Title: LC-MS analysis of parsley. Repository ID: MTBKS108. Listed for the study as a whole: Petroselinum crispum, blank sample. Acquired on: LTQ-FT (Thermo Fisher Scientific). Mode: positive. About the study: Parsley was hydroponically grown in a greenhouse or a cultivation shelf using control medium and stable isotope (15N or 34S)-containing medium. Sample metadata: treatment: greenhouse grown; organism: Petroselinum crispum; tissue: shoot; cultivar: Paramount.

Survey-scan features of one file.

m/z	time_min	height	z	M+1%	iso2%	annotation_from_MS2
224.011	5.62	1.0e4	-	-	-
224.185	5.62	8.2e3	-	-	-
217.998	5.93	4.1e3	-	-	-
279.158	6.23	6.6e3	-	-	-
199.029	6.23	4.3e3	-	-	-
242.035	6.23	3.1e3	-	-	-
195.087	6.54	5.5e3	-	-	-
182.985	6.84	9.0e3	-	-	-
391.283	7.16	4.6e4	1	31	-
309.097	7.16	7.6e3	-	-	-
283.263	7.16	6.3e3	-	-	-
285.076	7.16	2.6e3	-	-	-
249.206	7.46	2.7e4	-	-	-	C13H29O4+
324.206	7.46	2.6e4	-	-	-
198.185	7.46	1.1e4	-	-	-
245.993	7.46	4.1e3	-	-	-
436.341	7.77	2.6e4	1	30	-
267.237	7.77	4.0e3	-	-	-
249.097	7.77	2.0e3	-	-	-
243.242	8.07	4.0e3	-	-	-
242.123	8.38	4.9e3	-	-	-
252.216	8.68	7.5e3	-	-	-
274.006	8.68	5.7e3	-	-	-
304.247	9.54	2.1e4	-	-	-
287.221	9.54	1.8e4	-	-	-
294.263	9.54	1.7e4	-	-	-
213.018	9.84	5.2e5	-	-	-
197.040	9.84	3.6e5	-	-	-
151.035	9.84	2.6e5	-	-	-
192.062	9.84	2.6e5	-	-	-
167.013	9.84	1.4e5	-	-	-
169.046	9.84	1.0e5	-	-	-
208.039	9.84	1.0e5	-	-	-
185.023	9.84	9.8e4	-	-	-
221.042	12.36	8.2e5	-	-	-
543.131	12.54	1.0e6	-	-	-
522.202	12.54	5.2e5	-	-	-
219.026	12.54	2.1e5	-	-	-
325.113	13.11	4.2e6	-	-	-
381.079	13.11	2.4e6	1	13	-
343.123	13.11	7.3e5	-	-	-
490.174	13.11	2.0e5	-	-	-
204.086	13.11	1.1e5	-	-	-
360.149	13.37	1.8e6	-	-	-
723.194	13.37	7.9e5	1	25	-
702.265	13.37	5.2e5	-	-	-
193.070	13.66	8.3e5	-	-	-
145.049	13.66	7.9e4	-	-	-
147.076	13.66	3.2e4	-	-	-
263.016	13.86	1.7e6	-	-	-
242.087	13.86	7.5e5	-	-	-
342.139	14.09	6.7e5	-	-	-
460.201	14.09	1.7e5	-	-	-
381.045	14.09	8.1e4	-	-	-
241.154	14.88	6.0e4	-	-	-
221.042	14.88	3.6e4	-	-	-
704.220	15.17	2.3e4	-	-	-
365.105	15.17	2.2e4	-	-	-
270.118	15.17	1.9e4	-	-	-
210.097	15.17	1.6e4	-	-	-
230.990	15.42	3.8e5	1	5	-
573.105	15.42	1.1e5	-	-	-
589.067	15.42	6.1e4	-	-	-
200.113	15.42	4.2e4	-	-	-
210.061	15.71	3.5e5	-	-	-
552.177	15.71	8.9e4	-	-	-
193.034	15.71	4.5e4	-	-	-
198.185	15.71	1.4e4	-	-	-
489.192	16.01	2.3e4	-	-	-
256.081	16.01	2.0e4	-	-	-
460.201	16.95	2.4e4	-	-	-
531.063	16.95	1.8e4	-	-	-
458.151	16.95	1.1e4	-	-	-
198.097	17.22	2.2e4	-	-	-
165.075	17.22	7.6e3	-	-	-
340.123	17.52	1.5e4	-	-	-
312.128	18.11	3.3e4	-	-	-
680.223	18.11	1.4e4	-	-	-
259.092	18.41	7.1e4	-	-	-
310.112	18.41	2.7e4	-	-	-
171.076	18.41	1.8e4	-	-	-
177.039	18.71	2.5e4	-	-	-
234.097	18.71	1.1e4	-	-	-
194.066	18.99	1.2e4	-	-	-
259.128	18.99	1.1e4	-	-	-
524.196	19.29	9.9e4	-	-	-
172.169	19.59	2.7e4	-	-	-
252.107	19.87	1.0e4	-	-	-
294.264	19.87	8.6e3	-	-	-
163.060	20.17	2.5e4	-	-	-
436.342	20.17	1.3e4	-	-	-
316.160	20.47	1.7e5	-	-	-
480.206	20.47	8.1e4	-	-	-
284.097	20.47	1.9e4	-	-	-
222.096	20.47	9.4e3	-	-	-
210.061	21.04	3.0e5	-	-	-
182.081	21.04	6.8e4	-	-	-
314.144	21.33	9.0e4	-	-	-
594.166	21.33	1.6e4	-	-	-
279.158	21.63	6.4e3	-	-	-
225.042	21.63	5.5e3	-	-	-
207.159	21.93	6.1e3	-	-	-
256.139	22.23	7.4e4	-	-	-
370.207	22.23	6.1e4	-	-	-
284.170	22.23	1.9e4	-	-	-
535.347	22.51	9.9e3	-	-	-
226.128	23.12	9.4e4	-	-	-
304.247	23.12	1.3e4	-	-	-
451.049	23.12	1.3e4	-	-	-
430.117	23.12	1.1e4	-	-	-
283.263	23.12	6.2e3	-	-	-
314.180	23.79	4.3e4	-	-	-
704.226	23.79	6.4e3	-	-	-
229.154	24.08	2.0e4	-	-	-
282.118	24.41	6.4e4	-	-	-
132.102	24.71	8.7e4	-	-	-	C6H14NO2+
254.087	24.71	6.2e4	-	-	-
237.060	24.71	4.2e4	-	-	-
370.206	24.71	4.2e4	-	-	-
392.287	24.71	1.5e4	-	-	-
219.049	24.71	1.5e4	-	-	-
444.243	25.54	1.8e5	-	-	-
704.220	25.54	4.0e4	-	-	-
300.165	25.54	1.5e4	-	-	-
201.075	25.54	1.2e4	-	-	-
538.126	25.79	4.1e5	1	22	12
358.207	26.09	2.4e5	-	-	-
680.223	26.09	1.3e5	-	-	-
270.154	26.09	5.0e4	-	-	-
408.149	26.09	2.9e4	-	-	-
466.112	26.09	2.4e4	-	-	-
296.170	26.09	2.3e4	-	-	-
297.154	26.09	2.0e4	-	-	-
394.170	26.40	7.3e4	-	-	-
434.157	26.40	2.8e4	-	-	-
351.104	26.70	1.9e5	-	-	-
313.149	26.70	9.3e4	-	-	-
268.139	26.70	7.1e4	-	-	-
335.131	26.70	6.4e4	-	-	-
314.144	27.00	1.8e5	-	-	-
282.154	27.00	1.5e5	1	13	-	C11H24NO7+
312.165	27.00	2.6e4	-	-	-
298.149	27.30	4.0e4	-	-	-
385.170	27.30	3.5e4	-	-	-
402.197	27.30	2.6e4	-	-	-
403.139	27.30	1.6e4	-	-	-
382.206	27.60	2.3e5	1	18	-
329.159	27.60	3.1e4	-	-	-
239.094	27.60	1.1e4	-	-	-
304.247	27.60	1.1e4	-	-	-
462.163	27.90	6.2e5	-	-	-
300.165	27.90	4.7e5	-	-	-
328.196	27.90	2.8e5	-	-	-
414.196	27.90	1.5e5	-	-	-
267.144	27.90	4.7e4	-	-	-
284.170	27.90	4.4e4	-	-	-
398.202	27.90	1.3e4	-	-	-
283.263	27.90	6.6e3	-	-	-
363.164	28.51	1.1e5	-	-	-
380.191	28.51	6.8e4	-	-	-
367.196	28.51	2.5e4	-	-	-
473.184	28.51	2.5e4	-	-	-
372.186	29.12	1.6e5	-	-	-
399.185	29.12	6.5e4	-	-	-
354.212	29.12	4.0e4	-	-	-
364.196	29.39	8.3e4	-	-	-
166.086	29.69	2.6e5	-	-	-	C9H12NO2+
530.259	29.69	7.5e4	-	-	-
342.212	29.69	6.1e4	-	-	-
207.113	29.69	4.4e4	-	-	-
314.180	29.99	2.2e5	1	13	-
334.149	29.99	2.0e5	-	-	-
382.170	29.99	1.4e5	-	-	-
770.177	29.99	1.0e5	-	-	-
328.159	30.25	8.4e4	-	-	-
297.154	30.25	6.6e4	-	-	-
352.196	30.25	4.0e4	-	-	-
207.159	30.25	7.9e3	-	-	-
382.206	30.55	7.9e5	1	17	-	C16H32NO9+
370.170	30.55	9.1e4	-	-	-
335.133	30.55	3.9e4	-	-	-
353.144	30.55	2.7e4	-	-	-
220.118	30.84	1.5e5	-	-	-
514.248	30.84	8.9e4	-	-	-
450.159	30.84	7.2e4	-	-	-
480.447	30.84	2.6e4	-	-	-
746.235	31.14	1.0e5	-	-	-
428.213	31.14	4.2e4	-	-	-
329.159	31.14	3.7e4	-	-	-
457.227	31.14	3.4e4	-	-	-
325.211	31.14	7.3e3	-	-	-
364.160	31.44	1.4e5	-	-	-
342.177	31.44	2.1e4	-	-	-
339.092	31.74	9.8e4	-	-	-
480.171	32.04	1.3e5	-	-	-
353.132	32.04	3.2e4	-	-	-
312.165	32.04	2.4e4	-	-	-
414.196	32.34	5.5e4	-	-	-
254.087	32.34	4.8e4	-	-	-
339.201	32.34	4.4e4	-	-	-
